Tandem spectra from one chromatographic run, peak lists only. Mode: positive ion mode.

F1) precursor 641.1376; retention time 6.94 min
303.050, 999
177.054, 270
304.058, 178

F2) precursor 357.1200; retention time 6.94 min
137.060, 999
143.054, 104
138.065, 102
151.036, 99
327.128, 71
175.070, 67
165.055, 62
241.077, 50

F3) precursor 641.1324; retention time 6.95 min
303.050, 999
177.055, 284
304.053, 197
339.100, 42

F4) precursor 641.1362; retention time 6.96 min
303.050, 999
177.054, 218
304.052, 158

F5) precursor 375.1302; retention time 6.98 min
151.041, 999
137.058, 394
157.066, 211
203.072, 188
152.041, 144
189.092, 126
161.058, 94
138.062, 87
161.098, 87
175.082, 86
215.072, 82
327.122, 61
252.105, 59
321.110, 59
309.127, 58
295.097, 56
311.182, 54

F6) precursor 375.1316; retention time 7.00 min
151.040, 999
137.060, 304
203.070, 146
157.065, 96
189.090, 94
152.040, 68
327.118, 63
191.077, 62
221.087, 59
295.098, 49
81.033, 46

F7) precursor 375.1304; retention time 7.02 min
151.039, 999
137.060, 350
203.069, 161
157.066, 97
189.091, 82
152.044, 80
191.073, 77
153.057, 45
129.070, 45
295.097, 45
307.095, 44

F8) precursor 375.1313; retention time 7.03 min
151.040, 999
137.060, 294
157.066, 130
203.073, 119
152.042, 116
189.091, 78
191.069, 76
175.072, 74
81.032, 62
153.055, 60
327.123, 47
295.097, 43

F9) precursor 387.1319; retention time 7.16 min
137.060, 999
181.046, 174
167.071, 159
151.038, 144
357.141, 83
131.114, 67
205.084, 64
173.058, 60
203.061, 57
326.079, 57
235.099, 52
191.150, 50

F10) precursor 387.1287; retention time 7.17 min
137.059, 999
151.038, 132
357.124, 102
167.071, 76
181.044, 72
138.062, 64
235.099, 55
387.123, 42

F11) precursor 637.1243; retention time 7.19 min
285.074, 999
177.056, 243
286.076, 140
461.105, 79
305.099, 41

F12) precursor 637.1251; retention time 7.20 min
285.077, 999
177.055, 231
286.078, 157
461.108, 115
339.109, 61
462.134, 47
321.108, 44
371.153, 43

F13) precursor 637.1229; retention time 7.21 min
285.077, 999
177.056, 186
286.075, 182
461.103, 107

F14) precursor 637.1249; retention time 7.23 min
285.076, 999
177.054, 216
286.079, 172
461.107, 124
339.104, 41

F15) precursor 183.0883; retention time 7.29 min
95.048, 999
137.097, 738
109.102, 613
67.056, 352
107.087, 268
91.053, 198
81.071, 172
79.052, 165
65.038, 132
119.085, 119
93.069, 117
95.085, 101
110.104, 90
105.069, 82
138.098, 80
109.063, 72
97.971, 50
97.066, 49

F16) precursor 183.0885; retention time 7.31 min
95.048, 999
137.096, 787
109.102, 560
67.054, 355
81.071, 190
91.056, 178
96.055, 113
107.086, 106
109.067, 97
95.085, 91
79.054, 80
138.104, 70
119.089, 65
110.105, 55
135.088, 54
77.039, 50
93.069, 49
103.047, 43
65.037, 41

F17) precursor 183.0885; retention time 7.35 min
95.050, 999
137.097, 933
109.102, 567
67.054, 532
81.070, 225
91.054, 191
107.085, 186
79.053, 123
95.085, 115
93.069, 114
138.098, 72
69.068, 69
119.089, 64
96.054, 57
65.038, 52
68.057, 50
109.067, 47
77.037, 46

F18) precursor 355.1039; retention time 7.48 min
137.060, 999
151.039, 735
171.051, 144
203.071, 117
327.123, 104
138.063, 98
175.073, 91
278.152, 75
321.107, 71
249.089, 63
204.074, 62
314.177, 60
235.071, 58
309.160, 58
277.094, 57
162.071, 54

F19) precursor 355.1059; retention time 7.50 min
137.059, 999
151.039, 591
277.099, 139
327.129, 94
138.062, 80
171.051, 63
152.053, 62
203.070, 60
122.039, 54
296.096, 49
205.098, 48
83.048, 47
299.087, 44
115.066, 42
249.091, 41

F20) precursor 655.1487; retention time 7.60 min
317.064, 999
177.052, 294
318.068, 293
618.800, 88
339.104, 84
508.819, 76
178.057, 71
149.098, 56
81.078, 52
412.850, 52
197.087, 50
391.683, 50

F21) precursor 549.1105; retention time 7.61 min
301.072, 999
302.075, 223
177.055, 88
303.086, 65
464.119, 52
384.144, 50

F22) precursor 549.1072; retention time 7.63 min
301.070, 999
302.073, 282
303.078, 43

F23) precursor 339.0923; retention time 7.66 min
177.055, 999
145.029, 300
178.059, 145
97.026, 104
151.041, 76
69.031, 73
288.267, 61
149.058, 58
189.161, 54
279.097, 48
146.027, 47

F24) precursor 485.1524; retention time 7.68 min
177.056, 999
85.028, 472
129.055, 185
71.051, 184
339.106, 129
178.059, 107
147.061, 100
97.032, 69
179.075, 49
89.038, 45
305.095, 45
333.150, 44
137.059, 41

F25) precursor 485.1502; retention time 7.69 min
177.054, 999
85.028, 411
129.056, 208
71.050, 166
339.105, 130
178.058, 112
147.065, 98
145.029, 60
287.091, 57
165.055, 55
151.040, 51
97.025, 47
305.106, 47
324.106, 47
227.088, 44
81.037, 40

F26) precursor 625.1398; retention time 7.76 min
317.064, 999
147.045, 198
318.074, 141
209.093, 61
319.078, 58
133.098, 43

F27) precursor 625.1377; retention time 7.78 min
317.064, 999
318.067, 188
147.044, 122
291.089, 48

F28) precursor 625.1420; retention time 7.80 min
317.066, 999
318.069, 274
147.043, 227
339.115, 47
309.088, 47
310.126, 43

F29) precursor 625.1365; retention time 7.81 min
317.063, 999
147.044, 194
318.068, 187
163.044, 52
291.088, 41

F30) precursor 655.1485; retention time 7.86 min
317.067, 999
177.056, 486
331.078, 213
318.073, 180
531.269, 80
407.183, 68
332.087, 58
280.144, 55

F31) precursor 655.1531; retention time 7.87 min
317.064, 999
318.069, 239
177.056, 163
331.090, 140
178.062, 106
207.067, 57
191.086, 55
287.051, 53
303.044, 50
340.133, 50
587.006, 49
211.090, 48
321.089, 48

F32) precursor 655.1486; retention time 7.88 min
317.065, 999
177.054, 345
318.069, 244
331.082, 97
339.117, 61
319.068, 55
150.092, 47
163.036, 46
311.157, 45

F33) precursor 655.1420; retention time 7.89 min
317.066, 999
177.054, 220
318.071, 201
331.076, 62
339.096, 62
332.190, 45

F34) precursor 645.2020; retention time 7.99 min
317.062, 999
318.061, 130
627.202, 108
628.207, 57
149.100, 43

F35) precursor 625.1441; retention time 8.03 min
317.065, 999
318.063, 212
147.044, 174
177.053, 70
303.051, 43
165.042, 42

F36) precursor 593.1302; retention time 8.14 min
285.076, 999
286.083, 236
164.107, 128
461.105, 51
147.042, 48

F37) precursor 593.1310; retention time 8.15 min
285.075, 999
286.077, 178
461.118, 101
164.106, 42

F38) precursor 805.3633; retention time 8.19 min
311.149, 999
149.098, 298
167.107, 254
329.159, 125
312.161, 122
621.345, 68
622.311, 65
621.280, 62
131.080, 58
139.111, 56
313.150, 56
459.222, 56
640.443, 48
441.220, 46

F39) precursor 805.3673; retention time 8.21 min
311.147, 999
149.088, 454
167.105, 304
312.150, 143
121.101, 134
329.161, 129
293.141, 120
119.082, 102
459.226, 87
275.120, 87
150.097, 74
441.207, 73
621.309, 71
313.161, 57
621.401, 57
401.205, 55
283.150, 53
107.083, 50
622.373, 47
311.291, 46
185.114, 45
294.144, 45

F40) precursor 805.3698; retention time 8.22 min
311.148, 999
167.107, 414
149.085, 330
459.224, 177
312.156, 137
293.135, 119
168.104, 108
121.105, 100
131.072, 90
113.062, 83
329.178, 82
329.133, 78
460.232, 78
358.212, 72
621.304, 70
313.175, 68
397.198, 66
111.046, 60
603.266, 57
330.148, 53
330.241, 50
424.651, 50

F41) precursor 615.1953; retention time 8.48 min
287.056, 999
149.097, 177
288.064, 139
597.200, 93
289.060, 75
598.163, 62
311.157, 58

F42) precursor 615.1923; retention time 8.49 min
287.056, 999
288.058, 172
149.096, 145
597.212, 83
289.063, 42
598.196, 40

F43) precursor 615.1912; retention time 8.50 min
287.055, 999
149.097, 208
288.061, 195
597.200, 118
598.206, 68
311.161, 47

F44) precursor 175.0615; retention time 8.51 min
115.053, 999
160.052, 552
132.056, 267
91.054, 159
131.048, 117
116.065, 91
90.048, 85
144.052, 84
117.072, 80
129.079, 79
89.039, 62
104.063, 61
145.031, 58
155.055, 58
103.053, 51
156.080, 50
143.064, 44

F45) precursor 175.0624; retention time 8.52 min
160.051, 999
115.054, 914
132.057, 318
144.057, 307
116.060, 169
131.051, 158
117.067, 122
161.056, 87
128.064, 71
119.047, 67
145.060, 65
91.056, 52
127.054, 52
143.049, 51
104.061, 50
103.059, 45
106.079, 43
105.070, 40

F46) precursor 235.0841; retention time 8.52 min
175.076, 999
187.075, 569
160.051, 504
115.054, 205
143.050, 163
176.077, 119
172.048, 91
144.056, 88
188.080, 79
117.070, 51
137.060, 49
157.064, 49
129.070, 45

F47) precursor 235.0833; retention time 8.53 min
175.075, 999
160.053, 466
187.076, 435
115.054, 229
143.049, 160
144.057, 121
176.082, 91
117.068, 81
172.055, 65
188.081, 59
161.060, 59
137.061, 42

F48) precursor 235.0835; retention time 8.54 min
175.076, 999
187.077, 493
160.052, 436
115.055, 197
143.050, 156
176.077, 109
144.059, 96
137.061, 73
172.053, 60
117.069, 55
188.082, 54
161.058, 52
145.064, 43
147.077, 42

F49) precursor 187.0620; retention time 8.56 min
144.057, 999
172.052, 358
129.070, 305
145.061, 125
128.063, 102
115.055, 85
158.076, 64
116.060, 55
174.067, 46

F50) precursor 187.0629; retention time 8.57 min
144.058, 999
172.054, 400
145.061, 136
128.061, 107
115.053, 93
129.070, 89
144.108, 48
173.061, 43

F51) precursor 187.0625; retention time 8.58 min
144.057, 999
172.053, 262
128.063, 184
129.073, 133
115.056, 131
145.061, 129
173.060, 56
155.056, 50
172.160, 50
157.065, 41

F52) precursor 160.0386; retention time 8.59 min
131.049, 999
132.058, 395
114.047, 291
104.061, 288
103.059, 172
78.045, 108
88.025, 88
115.054, 88
118.040, 87
105.067, 85
69.001, 66
90.045, 58
106.040, 50
129.065, 49
89.042, 47

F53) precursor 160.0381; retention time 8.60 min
131.049, 999
132.057, 272
114.049, 244
104.059, 199
103.055, 193
115.053, 106
118.036, 82
77.036, 80
88.033, 72
90.048, 66
78.045, 59
105.042, 56
113.037, 55
146.033, 51

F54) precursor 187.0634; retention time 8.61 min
144.056, 999
172.052, 518
115.057, 186
116.066, 110
145.072, 101
173.054, 99
129.073, 98
128.065, 80
170.107, 79
174.069, 66
154.078, 57
133.061, 53

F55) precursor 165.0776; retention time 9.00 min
95.050, 999
67.054, 923
149.060, 903
91.055, 705
93.070, 606
109.101, 597
150.066, 526
77.038, 406
79.052, 366
107.088, 340
119.083, 250
163.076, 220
137.099, 192
103.054, 178
81.071, 168
122.075, 164
92.060, 142
82.090, 118
117.070, 118
96.056, 110
109.058, 106
147.078, 106

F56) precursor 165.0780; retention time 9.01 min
95.049, 999
149.061, 811
150.067, 496
91.054, 475
67.053, 474
81.069, 433
79.053, 431
109.099, 422
137.098, 241
122.070, 154
105.068, 140
119.085, 136
77.038, 131
147.078, 123
69.067, 108
109.060, 103
135.082, 101
65.038, 95
93.073, 95
119.053, 93
107.083, 92
95.090, 88

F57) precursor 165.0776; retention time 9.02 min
149.061, 999
95.049, 877
67.054, 671
91.056, 602
109.101, 571
79.053, 548
81.069, 524
150.065, 419
77.037, 406
137.095, 294
119.083, 253
122.071, 242
107.083, 221
65.038, 218
163.076, 205
147.081, 179
121.064, 166
93.073, 151
104.064, 130
117.067, 130
109.063, 128
95.081, 118

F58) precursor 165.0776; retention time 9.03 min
95.049, 999
149.059, 849
67.054, 525
109.101, 479
150.065, 427
91.053, 386
107.086, 383
77.040, 321
81.072, 251
93.072, 235
95.084, 226
137.097, 214
119.087, 210
105.071, 191
122.073, 168
117.067, 159
79.056, 155
103.053, 149
109.065, 113
108.096, 101
147.077, 82
107.048, 77

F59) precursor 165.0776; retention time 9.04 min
67.054, 999
95.048, 960
91.054, 796
149.062, 603
81.070, 592
109.101, 441
150.069, 430
107.083, 297
77.039, 293
105.071, 293
79.054, 263
93.070, 242
95.086, 239
110.103, 182
119.083, 170
137.096, 155
122.071, 135
96.051, 132
117.069, 128
94.076, 117
103.053, 114
109.062, 108

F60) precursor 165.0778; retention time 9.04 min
95.049, 999
149.061, 934
67.055, 820
93.068, 545
91.055, 461
81.068, 441
150.065, 410
109.105, 333
79.052, 305
103.052, 200
107.087, 198
137.097, 198
77.039, 184
119.086, 161
95.083, 156
163.073, 105
135.079, 102
109.061, 101
115.058, 101
121.065, 91
68.055, 90
82.070, 87

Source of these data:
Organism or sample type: Eremophila densifolia
Acquired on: micrOTOF-Q II
Preparation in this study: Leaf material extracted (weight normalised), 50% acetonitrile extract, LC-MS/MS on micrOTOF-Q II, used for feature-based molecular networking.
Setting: eremean
Material: leaf extract
Phylogenetic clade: h3
Dataset: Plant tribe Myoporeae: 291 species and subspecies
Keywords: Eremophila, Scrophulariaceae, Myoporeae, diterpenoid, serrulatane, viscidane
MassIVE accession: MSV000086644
